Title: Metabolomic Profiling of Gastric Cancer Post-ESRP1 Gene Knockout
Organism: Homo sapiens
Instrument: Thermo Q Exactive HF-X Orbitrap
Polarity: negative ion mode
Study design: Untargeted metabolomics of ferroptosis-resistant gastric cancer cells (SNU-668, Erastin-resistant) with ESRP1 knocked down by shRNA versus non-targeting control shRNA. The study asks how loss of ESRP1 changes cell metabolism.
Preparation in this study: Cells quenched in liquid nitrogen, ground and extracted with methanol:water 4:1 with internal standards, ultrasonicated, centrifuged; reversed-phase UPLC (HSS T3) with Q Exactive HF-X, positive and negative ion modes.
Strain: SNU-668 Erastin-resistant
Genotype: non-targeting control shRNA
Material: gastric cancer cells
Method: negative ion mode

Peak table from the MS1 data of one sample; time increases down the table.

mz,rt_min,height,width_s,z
181.9653,0.47,5.8e5,9,-
205.0171,0.47,5.8e5,2,-
416.6656,0.47,5.8e5,3,-
333.9526,0.47,5.6e5,7,-
246.9634,0.47,5.5e5,3,-
424.7489,0.47,5.3e5,11,-
277.9908,0.47,5.3e5,7,-
213.9674,0.47,4.8e5,3,-
285.9033,0.47,4.5e5,3,-
354.7795,0.47,4.4e5,6,-
204.9783,0.47,4.3e5,4,-
410.7416,0.47,3.9e5,3,-
306.7877,0.47,3.8e5,2,-
214.0481,0.47,3.4e6,4,-
219.0451,0.47,2.9e6,2,-
225.9861,0.47,2.7e6,3,-
202.0828,0.47,1.8e6,3,-
219.9780,0.47,1.4e6,2,-
241.9602,0.47,1.3e6,2,-
191.9855,0.47,1.3e6,3,-
294.0690,0.47,1.2e6,3,-
300.0487,0.47,1.2e6,3,-
181.0379,0.47,1.1e6,2,-
395.9525,0.47,1.1e6,3,-
181.0710,0.47,1.1e6,3,-
191.0668,0.47,1.0e6,2,-
152.9950,0.47,1.0e6,2,-
275.0539,0.47,9.7e5,3,-
227.9831,0.47,9.6e5,2,-
246.0729,0.47,9.1e5,2,-
219.0618,0.47,8.7e5,2,-
165.0397,0.47,7.8e5,2,-
275.9938,0.47,7.5e5,3,-
299.9188,0.47,7.4e5,3,-
397.9495,0.47,7.3e5,2,-
285.9421,0.47,7.0e5,2,-
393.9079,0.47,6.9e5,3,-
471.8817,0.47,6.9e5,2,-
119.9460,0.47,6.1e5,5,-
335.9495,0.47,5.8e5,3,-
469.8845,0.47,5.2e5,3,-
272.0072,0.47,4.7e5,10,-
243.9574,0.47,4.6e5,2,-
467.8405,0.47,4.2e5,2,-
331.9294,0.47,3.1e5,2,-
134.9423,0.48,3.6e6,2,-
187.0372,0.48,3.3e6,2,-
168.8355,0.48,2.9e6,3,-
164.8353,0.48,2.7e6,2,-
266.0046,0.48,2.6e6,2,-
142.9742,0.48,2.6e6,12,-
199.8044,0.48,2.6e6,3,-
379.0818,0.48,2.4e6,4,1
272.0653,0.48,2.2e6,2,-
565.0467,0.48,2.2e6,3,-
294.0471,0.48,2.2e6,2,-
172.8293,0.48,2.1e6,3,-
206.0010,0.48,2.0e6,3,-
234.0437,0.48,1.8e6,2,-
135.8938,0.48,1.8e6,2,-
354.0720,0.48,1.4e6,2,-
287.9867,0.48,1.3e6,2,-
205.0824,0.48,1.3e6,2,-
346.9913,0.48,1.3e6,10,-
229.0115,0.48,1.3e6,4,-
232.0936,0.48,1.2e6,3,-
290.0056,0.48,1.1e6,2,-
157.0610,0.48,1.0e6,2,-
175.0847,0.48,1.0e6,2,-
579.0259,0.48,9.3e5,3,-
174.8280,0.48,9.3e5,2,-
155.8648,0.48,9.3e5,3,-
132.8992,0.48,9.0e5,2,-
244.0226,0.48,9.0e5,2,-
361.9190,0.48,8.8e5,2,-
345.9448,0.48,8.6e5,3,-
259.1047,0.48,8.3e5,3,-
248.0207,0.48,8.2e5,2,-
122.9842,0.48,8.1e5,9,-
303.9604,0.48,7.9e5,2,-
137.8909,0.48,7.7e5,2,-
411.9264,0.48,6.3e5,9,-
587.0288,0.48,5.4e5,3,-
156.9307,0.48,4.5e5,11,-
301.9158,0.48,4.1e5,2,-
348.9882,0.48,4.1e5,5,-
154.8911,0.48,4.0e5,4,-
362.9655,0.48,3.5e5,4,-
230.0067,0.48,3.4e5,2,-
445.0524,0.49,2.6e6,2,-
120.0114,0.49,2.1e6,3,-
523.0759,0.49,1.5e6,2,-
260.0887,0.49,1.3e6,4,-
686.0140,0.49,1.2e6,3,-
644.0294,0.49,1.2e6,2,-
352.0056,0.49,8.9e5,2,-
268.0861,0.49,8.0e5,2,-
726.0318,0.49,7.7e5,2,-
305.9794,0.49,7.0e5,6,-
292.0026,0.49,6.5e5,6,-
439.0848,0.49,4.8e5,3,-
402.9941,0.49,4.0e5,3,-
343.9944,0.50,1.3e6,2,-
366.0565,0.50,8.1e5,3,-
748.0144,0.50,6.1e5,2,-
246.1092,0.50,5.7e5,7,-
216.0985,0.50,5.4e5,2,-
128.8912,0.50,4.7e5,3,-
289.1152,0.50,3.4e5,4,-
321.2061,0.51,2.1e6,2,-
187.0186,0.51,2.0e6,2,-
203.0668,0.51,1.8e6,3,-
269.0546,0.51,1.8e6,2,-
233.0776,0.51,1.8e6,3,-
201.1351,0.51,8.3e5,2,-
189.0873,0.51,7.5e5,3,-
132.9225,0.51,6.4e5,5,-
540.0529,0.51,2.8e6,2,-
322.0442,0.51,2.5e6,2,-
105.0183,0.51,1.8e6,5,-
347.0748,0.51,1.6e6,2,-
266.0704,0.51,1.2e6,2,-
114.0550,0.51,8.7e5,7,-
261.0726,0.51,8.2e5,4,-
274.1045,0.51,7.5e5,4,-
347.0396,0.51,6.9e5,2,-
132.0115,0.51,5.8e5,4,-
177.0332,0.51,5.2e5,2,-
662.1011,0.51,4.5e5,2,-
380.9869,0.52,2.4e6,3,-
199.0371,0.52,1.8e6,2,-
157.0246,0.52,1.5e6,6,-
442.9866,0.52,1.1e6,2,-
173.0924,0.52,1.0e6,5,-
384.0320,0.52,1.0e6,3,-
402.9684,0.52,9.0e5,2,-
420.0086,0.52,8.2e5,2,-
211.0009,0.52,7.2e5,7,-
134.0463,0.52,7.0e5,4,-
247.0933,0.52,6.7e5,6,-
404.0138,0.52,6.7e5,4,-
322.1139,0.52,5.6e5,4,-
482.0090,0.52,4.5e5,6,-
228.0986,0.52,4.2e5,2,-
305.0469,0.53,1.2e6,5,-
386.0166,0.53,9.3e5,6,-
236.8448,0.53,4.2e5,4,-
303.0499,0.54,3.8e6,4,-
112.9846,0.54,3.6e6,4,-
110.0237,0.54,1.9e6,6,-
289.0676,0.54,7.6e5,5,-
272.7950,0.54,6.6e5,3,-
388.7594,0.54,6.1e5,3,-
278.8294,0.54,5.8e5,3,-
152.0344,0.54,5.6e5,5,-
128.9586,0.54,5.5e5,3,-
482.7070,0.54,5.2e5,9,-
294.8033,0.54,4.6e5,3,-
280.8741,0.54,4.3e5,3,-
450.7594,0.54,4.3e5,8,-
418.7101,0.54,4.3e5,3,-
296.8213,0.54,4.1e5,2,-
136.0336,0.55,3.4e6,6,-
272.8426,0.55,3.0e6,9,-
270.8455,0.55,3.0e6,9,-
332.8454,0.55,2.8e6,6,-
136.9167,0.55,2.5e6,11,-
346.7747,0.55,2.5e6,9,-
330.8007,0.55,1.8e6,9,-
228.8604,0.55,1.7e6,11,-
288.9221,0.55,1.4e6,6,-
197.9698,0.55,1.4e6,4,-
328.8039,0.55,1.4e6,9,-
406.7776,0.55,1.3e6,10,-
286.9250,0.55,1.3e6,6,-
274.8395,0.55,1.2e6,5,-
348.7718,0.55,1.2e6,8,-
290.8136,0.55,1.0e6,6,-
136.0273,0.55,7.6e5,7,-
218.8736,0.55,7.4e5,2,-
283.0682,0.55,7.4e5,6,-
452.8043,0.55,6.4e5,5,-
484.6737,0.55,6.0e5,8,-
432.8010,0.55,5.2e5,2,-
488.7151,0.55,5.0e5,8,-
199.9669,0.55,4.9e5,7,-
72.9920,0.55,4.7e5,6,-
144.9665,0.55,4.3e5,3,-
269.9294,0.55,4.0e5,4,-
402.6886,0.55,3.6e5,3,-
352.8138,0.55,3.6e5,3,-
252.9450,0.55,3.4e5,4,-
348.8193,0.55,2.2e6,6,-
90.0265,0.55,2.0e6,1,-
334.8421,0.55,1.8e6,6,-
180.0659,0.55,1.4e6,6,-
392.8008,0.55,1.4e6,3,-
390.8040,0.55,1.3e6,4,-
256.8762,0.55,8.6e5,6,-
332.7977,0.55,8.5e5,4,-
152.0224,0.55,8.4e5,4,-
248.8634,0.55,8.4e5,9,-
138.9138,0.55,7.8e5,11,-
187.0718,0.55,7.3e5,5,-
216.8804,0.55,7.3e5,10,-
116.0342,0.55,7.3e5,6,-
78.9706,0.55,6.6e5,12,-
410.7719,0.55,6.2e5,3,-
430.7568,0.55,6.2e5,9,-
466.7333,0.55,5.7e5,8,-
464.7358,0.55,5.4e5,8,-
356.8241,0.55,5.1e5,3,-
251.0048,0.55,5.0e5,12,-
412.7858,0.55,4.9e5,3,-
413.9235,0.55,4.4e5,8,-
386.7626,0.55,4.0e5,7,-
190.0172,0.55,3.2e5,2,-
140.0109,0.56,3.8e6,10,-
350.8164,0.56,1.5e6,11,-
408.7747,0.56,1.4e6,7,-
455.9080,0.56,8.1e5,3,-
112.0393,0.56,7.7e5,6,-
422.7514,0.56,6.8e5,12,-
238.0249,0.56,5.6e5,7,-
199.0718,0.56,5.2e5,4,-
470.7747,0.56,5.0e5,4,-
515.9101,0.56,4.5e5,5,-
145.0576,0.56,3.6e5,4,-
339.9910,0.56,3.2e5,4,-
251.9888,0.57,1.9e6,5,-
98.9728,0.57,1.8e6,10,-
185.9933,0.57,1.0e6,5,-
337.9942,0.57,1.0e6,3,-
71.0127,0.57,9.4e5,16,-
397.9493,0.57,8.5e5,4,-
160.0606,0.57,8.4e5,4,-
292.8582,0.57,7.7e5,11,-
396.8423,0.57,7.2e5,4,-
250.8603,0.57,7.2e5,7,-
468.7774,0.57,6.8e5,3,-
273.9709,0.57,6.5e5,4,-
472.8195,0.57,6.1e5,5,-
490.7593,0.57,5.0e5,6,-
385.9634,0.57,4.7e5,8,-
462.0023,0.57,4.1e5,3,-
188.9996,0.57,3.8e5,5,-
230.0066,0.57,3.7e5,5,-
407.9450,0.57,3.5e5,3,-
336.8870,0.58,3.7e6,4,-
191.0190,0.58,3.2e6,4,-
276.8839,0.58,1.9e6,6,-
352.8610,0.58,1.8e6,6,-
175.0353,0.58,1.5e6,3,-
410.8193,0.58,1.3e6,6,-
190.9722,0.58,1.3e6,6,-
259.9706,0.58,9.6e5,6,-
244.0225,0.58,9.0e5,4,-
457.9527,0.58,7.4e5,4,-
231.9991,0.58,6.5e5,4,-
80.9622,0.58,5.0e5,11,-
218.0664,0.58,4.9e5,3,-
366.7902,0.58,4.8e5,12,-
412.8166,0.58,4.6e5,6,-
164.0111,0.58,3.8e5,4,-
303.0945,0.58,3.7e5,18,-
131.0786,0.58,3.6e5,6,-
459.9494,0.58,3.2e5,2,-
320.0619,0.59,3.7e6,4,1
130.0499,0.59,3.3e6,6,-
232.9020,0.59,3.2e6,6,-
116.0706,0.59,3.1e6,8,-
314.9052,0.59,2.8e6,4,-
198.9173,0.59,2.6e6,5,-
173.0042,0.59,2.3e6,6,-
92.0243,0.59,1.9e6,6,-
341.0386,0.59,1.9e6,3,-
147.0290,0.59,1.8e6,5,-
133.0411,0.59,1.8e6,5,-
342.0437,0.59,1.7e6,4,-
426.0351,0.59,1.1e6,4,-
344.0319,0.59,1.1e6,3,-
448.0167,0.59,1.1e6,4,-
303.0832,0.59,9.5e5,4,-
318.8763,0.59,8.3e5,5,-
108.0193,0.59,8.1e5,4,-
408.9912,0.59,7.8e5,5,-
188.0557,0.59,7.6e5,3,-
293.9995,0.59,7.3e5,4,-
288.1198,0.59,7.1e5,2,-
364.7929,0.59,7.1e5,9,-
252.9047,0.59,6.5e5,7,-
434.8636,0.59,6.5e5,4,-
378.0120,0.59,6.3e5,4,-
158.9245,0.59,5.9e5,4,-
365.0496,0.59,5.7e5,4,-
404.0528,0.59,5.6e5,2,-
330.8789,0.59,5.5e5,4,-
519.9523,0.59,5.3e5,2,-
137.8909,0.59,5.3e5,4,-
212.9543,0.59,5.2e5,5,-
523.0756,0.59,3.7e5,4,-
154.9152,0.59,3.4e5,5,-
290.8609,0.59,1.9e6,7,-
302.0515,0.59,1.4e6,4,-
394.8454,0.59,1.4e6,6,-
201.8014,0.59,1.2e6,6,-
456.8456,0.59,8.5e5,4,-
343.9944,0.59,6.8e5,9,-
240.0509,0.59,5.7e5,4,-
237.9883,0.59,5.5e5,7,-
399.9935,0.59,5.5e5,3,-
247.9941,0.59,5.3e5,3,-
129.0183,0.59,5.0e5,5,-
315.9813,0.59,4.5e5,3,-
463.9906,0.59,4.4e5,2,-
358.0180,0.59,4.0e5,3,-
285.0728,0.59,3.7e5,3,-
153.8676,0.60,2.2e6,6,-
252.9728,0.60,1.2e6,4,-
566.0499,0.60,7.5e5,10,1
275.0172,0.60,6.8e5,5,-
338.9881,0.60,5.9e5,8,-
155.8647,0.61,1.4e6,5,-
158.8458,0.61,4.7e5,8,-
748.0141,0.62,8.0e5,5,-
166.8323,0.62,3.6e5,4,-
628.0551,0.63,3.4e6,11,1
726.0316,0.63,7.9e5,9,-
587.0285,0.63,7.9e5,8,-
701.9875,0.63,4.7e5,8,-
91.0191,0.63,4.1e5,4,-
380.0027,0.63,3.3e5,7,-
686.0136,0.63,8.6e5,7,-
98.9548,0.63,6.2e5,9,-
193.8149,0.63,5.6e5,5,-
535.0359,0.63,3.9e5,7,-
154.8678,0.63,3.1e5,7,-
164.8352,0.64,1.9e6,12,-
89.0167,0.64,1.1e6,2,-
204.9411,0.64,7.9e5,8,-
89.0198,0.65,2.3e6,2,-
402.9941,0.65,1.3e6,14,-
132.9861,0.65,3.7e5,5,-
287.9577,0.65,2.9e5,2,-
426.0214,0.66,3.0e6,10,-
231.0314,0.66,5.9e5,4,-
119.9459,0.66,5.6e5,4,-
304.9895,0.66,4.0e5,9,-
192.9694,0.66,3.9e5,3,-
266.9417,0.67,7.7e5,11,-
154.9178,0.67,5.7e5,10,-
258.9965,0.67,4.7e5,10,-
396.9604,0.67,4.0e5,6,-
418.9425,0.67,2.9e5,3,-
117.0182,0.67,3.0e6,6,-
89.0298,0.67,1.2e6,4,-
402.9689,0.67,5.2e5,4,-
382.9836,0.67,4.4e5,4,-
345.0101,0.67,4.4e5,4,-
171.9462,0.67,4.2e5,15,-
212.9679,0.67,3.3e5,5,-
140.9172,0.67,3.2e5,6,-
435.0416,0.67,3.2e5,4,-
644.0290,0.68,9.7e5,10,-
421.0050,0.68,6.1e5,9,-
448.0025,0.68,4.0e5,9,-
244.9682,0.68,3.4e5,10,-
252.9453,0.68,3.3e5,4,-
322.1139,0.68,3.1e5,4,-
155.0089,0.69,2.1e6,6,-
442.0168,0.69,6.2e5,6,-
238.9991,0.69,3.9e5,9,-
299.0021,0.69,3.2e5,3,-
196.8942,0.70,5.4e5,5,-
427.0244,0.70,3.9e5,10,1
581.0308,0.70,3.2e5,14,-
613.1386,0.70,9.4e5,3,-
192.9753,0.70,6.1e5,11,-
148.9667,0.70,3.5e5,13,-
620.0188,0.71,6.0e5,3,-
134.8642,0.71,3.0e5,9,-
601.0081,0.72,1.2e6,14,1
157.8620,0.72,1.2e6,7,-
182.9465,0.72,8.0e5,14,-
742.0671,0.72,8.0e5,3,-
146.9696,0.72,7.8e5,13,-
244.9471,0.72,5.3e5,11,-
228.0985,0.72,3.8e5,7,-
215.8858,0.73,1.2e6,10,-
237.0018,0.73,7.8e5,10,-
208.9734,0.73,5.9e5,13,-
159.8592,0.73,5.8e5,7,-
184.9436,0.73,5.7e5,15,-
121.0285,0.73,4.3e5,74,-
638.9636,0.73,3.6e5,13,-
404.0134,0.73,1.0e6,3,-
466.0134,0.73,5.0e5,3,-
622.9899,0.73,4.0e5,14,-
406.0111,0.73,3.0e5,2,-
663.0839,0.74,2.2e6,3,1
